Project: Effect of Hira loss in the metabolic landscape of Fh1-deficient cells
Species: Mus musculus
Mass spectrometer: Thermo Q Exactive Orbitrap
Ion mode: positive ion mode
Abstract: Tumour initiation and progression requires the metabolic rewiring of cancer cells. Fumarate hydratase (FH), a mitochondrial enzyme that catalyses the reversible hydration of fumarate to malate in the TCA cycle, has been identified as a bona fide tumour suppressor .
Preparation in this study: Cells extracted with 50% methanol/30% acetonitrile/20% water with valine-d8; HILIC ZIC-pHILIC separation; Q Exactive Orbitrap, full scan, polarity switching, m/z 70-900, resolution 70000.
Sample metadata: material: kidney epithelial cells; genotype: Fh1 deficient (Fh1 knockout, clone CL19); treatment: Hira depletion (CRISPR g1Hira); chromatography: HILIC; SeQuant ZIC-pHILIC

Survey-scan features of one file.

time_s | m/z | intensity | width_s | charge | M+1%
16 | 74.097 | 6.8e6 | 15 | - | -
17 | 101.071 | 1.6e7 | 45 | - | -
17 | 143.081 | 6.2e6 | 18 | - | -
25 | 104.071 | 3.2e6 | 20 | - | -
31 | 83.060 | 6.9e6 | 14 | - | -
31 | 95.060 | 4.0e6 | 41 | - | -
31 | 104.071 | 3.7e6 | 11 | - | -
39 | 74.097 | 3.2e6 | 6 | - | -
53 | 95.060 | 4.3e6 | 9 | - | -
66 | 445.164 | 3.6e6 | 64 | - | -
66 | 74.097 | 3.1e6 | 5 | - | -
68 | 101.071 | 2.1e7 | 8 | - | -
68 | 112.087 | 9.9e6 | 19 | - | -
68 | 104.071 | 6.3e6 | 38 | 1 | 5
68 | 143.081 | 6.0e6 | 53 | - | -
68 | 95.060 | 5.4e6 | 16 | - | -
68 | 125.071 | 3.4e6 | 27 | - | -
68 | 90.091 | 2.5e6 | 19 | - | -
69 | 83.060 | 8.5e6 | 53 | - | -
70 | 423.182 | 2.8e6 | 57 | 1 | 16
77 | 674.462 | 5.3e6 | 7 | 1 | 42
78 | 391.284 | 1.8e8 | 12 | 1 | 26
78 | 436.342 | 3.1e7 | 12 | 1 | 28
78 | 149.023 | 2.0e7 | 13 | 1 | 9
78 | 190.050 | 4.9e6 | 13 | 1 | 13
78 | 724.526 | 4.0e6 | 13 | 1 | 50
78 | 81.393 | 3.9e6 | 6 | - | -
78 | 748.526 | 3.4e6 | 12 | 1 | 54
78 | 804.553 | 3.1e6 | 13 | 1 | 56
78 | 750.542 | 2.8e6 | 14 | 1 | 58
78 | 84.284 | 2.7e6 | 8 | - | -
78 | 768.551 | 2.6e6 | 13 | 1 | 48
78 | 422.326 | 2.6e6 | 13 | 1 | 25
79 | 806.568 | 1.4e7 | 14 | 1 | 49
79 | 832.584 | 5.0e6 | 13 | 1 | 50
79 | 766.536 | 2.8e6 | 10 | 1 | 42
80 | 782.568 | 2.3e7 | 15 | 1 | 47
80 | 784.583 | 2.2e7 | 16 | 1 | 49
80 | 808.583 | 2.1e7 | 14 | 1 | 52
80 | 780.553 | 1.2e7 | 13 | 1 | 52
80 | 792.588 | 8.2e6 | 15 | 1 | 49
80 | 834.599 | 6.9e6 | 13 | 1 | 47
80 | 744.552 | 6.4e6 | 16 | 1 | 47
80 | 754.537 | 5.0e6 | 13 | 1 | 48
80 | 728.522 | 4.0e6 | 13 | 1 | 48
80 | 742.573 | 3.7e6 | 16 | 1 | 54
80 | 790.573 | 2.8e6 | 12 | 1 | 53
82 | 732.552 | 1.1e8 | 15 | 1 | 45
82 | 758.568 | 9.7e7 | 16 | 1 | 47
82 | 760.583 | 6.3e7 | 17 | 1 | 48
82 | 730.537 | 5.0e7 | 15 | 1 | 45
82 | 786.599 | 3.8e7 | 17 | 1 | 49
82 | 704.522 | 2.5e7 | 14 | 1 | 40
82 | 756.553 | 1.8e7 | 14 | 1 | 50
82 | 810.598 | 1.3e7 | 16 | 1 | 43
82 | 706.537 | 1.2e7 | 16 | 1 | 45
82 | 718.573 | 1.1e7 | 17 | 1 | 46
82 | 794.603 | 8.0e6 | 16 | 1 | 53
82 | 716.558 | 6.3e6 | 16 | 1 | 49
82 | 718.537 | 6.1e6 | 15 | 1 | 45
82 | 772.583 | 5.5e6 | 17 | 1 | 44
82 | 81.394 | 4.6e6 | 12 | - | -
82 | 84.284 | 4.2e6 | 13 | - | -
82 | 836.614 | 3.1e6 | 17 | 1 | 54
82 | 745.592 | 3.1e6 | 16 | - | -
82 | 778.537 | 2.6e6 | 13 | 1 | 53
82 | 702.507 | 2.5e6 | 13 | 1 | 50
83 | 768.588 | 8.0e6 | 17 | 1 | 53
83 | 279.159 | 7.5e6 | 16 | 1 | 16
83 | 746.568 | 7.5e6 | 17 | 1 | 45
83 | 766.573 | 7.2e6 | 15 | 1 | 57
83 | 701.558 | 4.8e6 | 13 | 1 | 35
83 | 678.506 | 3.3e6 | 15 | 1 | 44
83 | 434.384 | 2.5e6 | 14 | 1 | 31
84 | 408.368 | 6.8e6 | 14 | 1 | 29
85 | 414.284 | 4.9e7 | 12 | 1 | 23
85 | 341.195 | 1.3e7 | 12 | 1 | 18
85 | 397.258 | 1.3e7 | 12 | 1 | 26
85 | 285.133 | 4.9e6 | 10 | 1 | 18
85 | 267.122 | 3.2e6 | 12 | 1 | 18
85 | 391.341 | 2.8e6 | 14 | 1 | 30
86 | 703.574 | 1.2e7 | 14 | 1 | 40
86 | 744.589 | 6.6e6 | 18 | - | -
86 | 442.316 | 5.4e6 | 13 | 1 | 28
86 | 746.604 | 4.3e6 | 30 | 1 | 52
86 | 735.566 | 2.9e6 | 17 | - | -
87 | 788.609 | 6.7e6 | 21 | 1 | 38
88 | 183.078 | 1.4e7 | 6 | 1 | 6
88 | 522.355 | 6.3e6 | 9 | 1 | 32
88 | 358.222 | 2.8e6 | 12 | 1 | 19
88 | 431.094 | 2.7e6 | 10 | 1 | 25
88 | 604.353 | 2.5e6 | 7 | 1 | 40
90 | 524.371 | 4.8e6 | 10 | 1 | 32
90 | 207.159 | 4.7e6 | 7 | 1 | 12
90 | 476.306 | 2.5e6 | 6 | 1 | 23
91 | 496.339 | 1.3e7 | 8 | 1 | 23
91 | 432.280 | 3.6e6 | 6 | 1 | 19
91 | 192.138 | 3.1e6 | 7 | - | -
91 | 560.327 | 2.9e6 | 7 | 1 | 27
91 | 315.174 | 2.9e6 | 18 | 1 | 28
91 | 494.324 | 2.8e6 | 8 | 1 | 30
91 | 516.301 | 2.8e6 | 7 | 1 | 28
92 | 83.060 | 6.2e6 | 14 | - | -
92 | 388.254 | 5.0e6 | 6 | 1 | 18
92 | 371.326 | 4.0e6 | 8 | 1 | 22
92 | 362.326 | 2.5e6 | 10 | 1 | 24
93 | 343.295 | 2.5e7 | 5 | 1 | 20
93 | 318.300 | 9.3e6 | 16 | 1 | 19
93 | 344.227 | 6.8e6 | 5 | - | -
93 | 193.143 | 4.6e6 | 5 | - | -
93 | 348.310 | 3.1e6 | 14 | 1 | 22
94 | 176.074 | 3.0e7 | 3 | - | -
94 | 300.201 | 1.1e7 | 5 | - | -
94 | 239.148 | 1.0e7 | 3 | - | -
94 | 256.175 | 6.3e6 | 3 | - | -
94 | 190.089 | 5.2e6 | 5 | - | -
94 | 239.139 | 3.2e6 | 5 | - | -
94 | 315.264 | 3.2e6 | 5 | - | -
95 | 185.097 | 3.0e7 | 7 | 1 | 11
95 | 195.123 | 6.2e6 | 5 | - | -
95 | 247.166 | 5.7e6 | 5 | - | -
95 | 189.113 | 4.5e6 | 7 | 1 | 8
97 | 110.065 | 1.0e7 | 7 | 1 | 7
97 | 186.123 | 4.7e6 | 27 | - | -
97 | 123.096 | 3.0e6 | 8 | - | -
98 | 171.113 | 3.5e7 | 22 | 1 | 9
99 | 104.070 | 1.0e7 | 8 | - | -
99 | 112.087 | 6.7e6 | 8 | 1 | 8
99 | 210.079 | 2.9e6 | 10 | - | -
100 | 125.071 | 3.1e6 | 14 | - | -
101 | 220.118 | 5.7e7 | 9 | 1 | 9
101 | 232.154 | 1.9e7 | 9 | 1 | 11
102 | 104.070 | 1.1e7 | 6 | - | -
102 | 124.087 | 5.7e6 | 8 | - | -
102 | 369.351 | 5.3e6 | 20 | - | -
102 | 114.091 | 3.9e6 | 23 | 1 | 9
102 | 212.084 | 3.0e6 | 28 | - | -
103 | 274.273 | 9.7e6 | 23 | 1 | 16
103 | 83.060 | 4.7e6 | 9 | - | -
103 | 198.087 | 3.3e6 | 9 | - | -
105 | 212.095 | 4.4e8 | 28 | 1 | 7
105 | 101.071 | 1.5e7 | 29 | - | -
105 | 273.090 | 4.0e6 | 20 | 1 | 24
106 | 246.242 | 2.5e6 | 31 | 1 | 21
107 | 212.105 | 2.8e6 | 27 | - | -
109 | 194.084 | 9.6e6 | 28 | - | -
109 | 315.158 | 2.8e6 | 23 | - | -
110 | 234.077 | 1.1e7 | 30 | 1 | 8
110 | 423.182 | 5.8e6 | 24 | 1 | 17
112 | 104.070 | 9.5e6 | 15 | 1 | 6
112 | 112.087 | 8.1e6 | 17 | - | -
112 | 83.060 | 5.7e6 | 5 | - | -
112 | 95.060 | 4.3e6 | 30 | 1 | 7
117 | 445.164 | 5.5e6 | 20 | 1 | 12
117 | 326.377 | 4.9e6 | 21 | 1 | 23
120 | 112.087 | 5.5e6 | 8 | - | -
124 | 185.128 | 3.4e6 | 42 | 1 | 11
128 | 123.055 | 1.3e7 | 24 | 1 | 7
145 | 257.149 | 2.5e6 | 28 | 1 | 15
147 | 400.244 | 3.7e6 | 134 | - | -
151 | 166.097 | 1.2e7 | 18 | 1 | 9
152 | 143.082 | 9.0e6 | 16 | 1 | 6
152 | 189.113 | 7.2e6 | 16 | 1 | 11
154 | 496.339 | 4.6e6 | 5 | 1 | 25
154 | 225.134 | 4.2e6 | 5 | - | -
155 | 326.378 | 7.0e7 | 5 | 1 | 23
155 | 123.055 | 7.0e7 | 3 | 1 | 7
155 | 124.087 | 4.6e7 | 5 | 1 | 6
155 | 118.086 | 2.2e7 | 3 | 1 | 5
155 | 247.166 | 2.1e7 | 3 | 1 | 12
155 | 162.058 | 1.7e7 | 3 | - | -
155 | 298.096 | 1.5e7 | 3 | - | -
155 | 239.139 | 7.6e6 | 6 | 1 | 13
155 | 228.123 | 7.4e6 | 3 | - | -
155 | 176.074 | 6.2e6 | 5 | - | -
155 | 343.295 | 6.1e6 | 3 | - | -
155 | 187.108 | 6.1e6 | 3 | - | -
155 | 229.154 | 5.2e6 | 3 | - | -
155 | 262.143 | 5.0e6 | 5 | - | -
155 | 274.274 | 3.7e6 | 5 | - | -
155 | 102.074 | 3.1e6 | 6 | - | -
155 | 122.096 | 3.0e6 | 5 | - | -
155 | 165.113 | 3.0e6 | 5 | - | -
155 | 134.081 | 2.5e6 | 5 | - | -
155 | 202.180 | 2.4e6 | 5 | - | -
156 | 332.331 | 1.9e7 | 7 | - | -
156 | 83.060 | 8.1e6 | 50 | - | -
156 | 246.170 | 2.5e6 | 5 | - | -
157 | 104.071 | 6.2e6 | 22 | - | -
157 | 146.027 | 2.7e6 | 5 | - | -
158 | 150.112 | 6.4e6 | 6 | 1 | 7
158 | 95.060 | 5.1e6 | 6 | 1 | 6
158 | 168.066 | 2.8e6 | 6 | - | -
158 | 134.060 | 2.6e6 | 5 | - | -
159 | 170.081 | 3.0e8 | 6 | 1 | 9
159 | 304.299 | 3.0e7 | 14 | 1 | 22
159 | 152.071 | 1.9e7 | 6 | 1 | 8
159 | 118.123 | 6.5e6 | 6 | 1 | 7
159 | 144.982 | 3.0e6 | 61 | - | -
159 | 90.091 | 2.5e6 | 27 | - | -
